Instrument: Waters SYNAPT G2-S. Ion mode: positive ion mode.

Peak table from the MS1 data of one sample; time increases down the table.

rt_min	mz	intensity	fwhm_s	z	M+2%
11.74	374.120	5.2e2	43	-	-
11.74	191.072	4.8e2	11	-	-
11.74	741.302	4.1e2	9	-	-
11.74	333.110	4.1e2	6	-	-
11.74	186.071	4.0e2	11	-	-
11.76	273.074	8.3e2	15	-	-
11.76	258.275	5.4e2	93	-	-
11.76	286.106	4.9e2	19	-	-
11.76	292.119	4.8e2	22	-	-
11.76	421.236	4.4e2	13	-	-
11.78	431.159	9.5e2	28	-	-
11.78	488.139	9.4e2	55	-	-
11.78	257.080	6.5e2	49	-	-
11.78	328.116	5.1e2	82	-	-
11.78	243.131	4.8e2	13	-	-
11.78	325.146	4.7e2	37	-	-
11.78	269.299	4.7e2	17	-	-
11.78	433.089	4.6e2	14	-	-
11.78	267.020	4.6e2	95	-	-
11.78	300.084	4.5e2	49	-	-
11.78	355.092	4.3e2	27	-	-
11.78	334.066	4.2e2	15	-	-
11.78	405.096	4.0e2	11	-	-
11.78	203.035	4.0e2	8	-	-
11.79	276.103	9.1e2	63	-	-
11.79	388.078	7.2e2	50	-	-
11.79	352.105	5.6e2	62	-	-
11.79	353.132	5.3e2	11	-	-
11.79	196.077	4.4e2	13	-	-
11.81	612.177	6.0e2	7	-	-
11.81	326.099	5.2e2	63	-	-
11.81	362.117	4.8e2	13	-	-
11.81	345.077	4.4e2	5	-	-
11.83	471.112	8.9e2	51	-	-
11.83	319.076	5.5e2	55	-	-
11.83	395.189	4.8e2	42	-	-
11.83	486.182	4.5e2	47	-	-
11.83	376.351	4.5e2	8	-	-
11.86	600.460	7.0e2	55	-	-
11.86	194.114	6.2e2	57	-	-
11.86	416.129	6.1e2	13	-	-
11.86	378.093	5.4e2	21	-	-
11.86	613.174	5.1e2	29	-	-
11.86	290.100	4.4e2	11	-	-
11.86	464.224	4.4e2	32	-	-
11.86	402.403	4.2e2	13	-	-
11.86	307.053	4.1e2	11	-	-
11.87	665.572	7.3e2	16	-	-
11.87	319.129	5.0e2	9	-	-
11.87	812.338	4.9e2	22	-	-
11.87	409.176	4.8e2	36	-	-
11.87	635.301	4.4e2	6	-	-
11.89	388.119	8.0e2	19	-	-
11.89	479.210	7.4e2	47	-	-
11.89	345.111	6.5e2	33	-	-
11.89	305.109	6.2e2	12	-	-
11.89	365.105	5.5e2	34	-	-
11.89	526.423	4.8e2	63	-	-
11.91	401.097	4.4e2	11	-	-
11.93	317.082	6.5e2	39	-	-
11.93	706.334	5.9e2	37	-	-
11.93	319.056	5.5e2	30	-	-
11.93	294.140	4.4e2	9	-	-
11.94	212.234	6.8e2	28	-	-
11.94	389.113	5.9e2	5	-	-
11.94	334.067	5.4e2	12	-	-
11.94	299.106	4.6e2	18	-	-
11.94	308.183	4.2e2	21	-	-
11.96	245.042	8.6e2	71	-	-
11.96	279.100	4.6e2	7	-	-
11.96	247.058	4.4e2	135	-	-
11.98	630.270	7.2e2	88	-	-
11.98	303.101	7.1e2	45	-	-
11.98	701.303	5.4e2	8	1	-
11.98	390.159	4.5e2	6	-	-
11.98	537.159	4.1e2	19	-	-
11.99	373.067	1.1e3	43	-	-
11.99	317.078	7.4e2	10	-	-
11.99	252.121	6.3e2	94	-	-
11.99	307.057	6.0e2	41	-	-
11.99	421.232	5.4e2	12	-	-
11.99	316.117	5.2e2	29	-	-
11.99	243.130	4.9e2	9	-	-
11.99	404.147	4.6e2	13	-	-
11.99	444.172	4.3e2	16	-	-
11.99	351.085	4.3e2	11	-	-
11.99	490.155	4.3e2	29	-	-
12.01	311.129	1.0e3	92	-	-
12.01	399.102	6.9e2	46	-	-
12.01	378.188	5.5e2	22	-	-
12.01	407.330	4.7e2	26	-	-
12.01	429.235	4.6e2	45	-	-
12.01	389.130	4.6e2	9	-	-
12.01	741.853	4.2e2	13	-	-
12.01	274.068	4.2e2	9	-	-
12.01	518.168	4.2e2	19	-	-
12.01	489.310	4.0e2	8	-	-
12.03	297.140	5.9e2	79	-	-
12.03	313.154	5.1e2	52	-	-
12.03	439.166	4.8e2	26	-	-
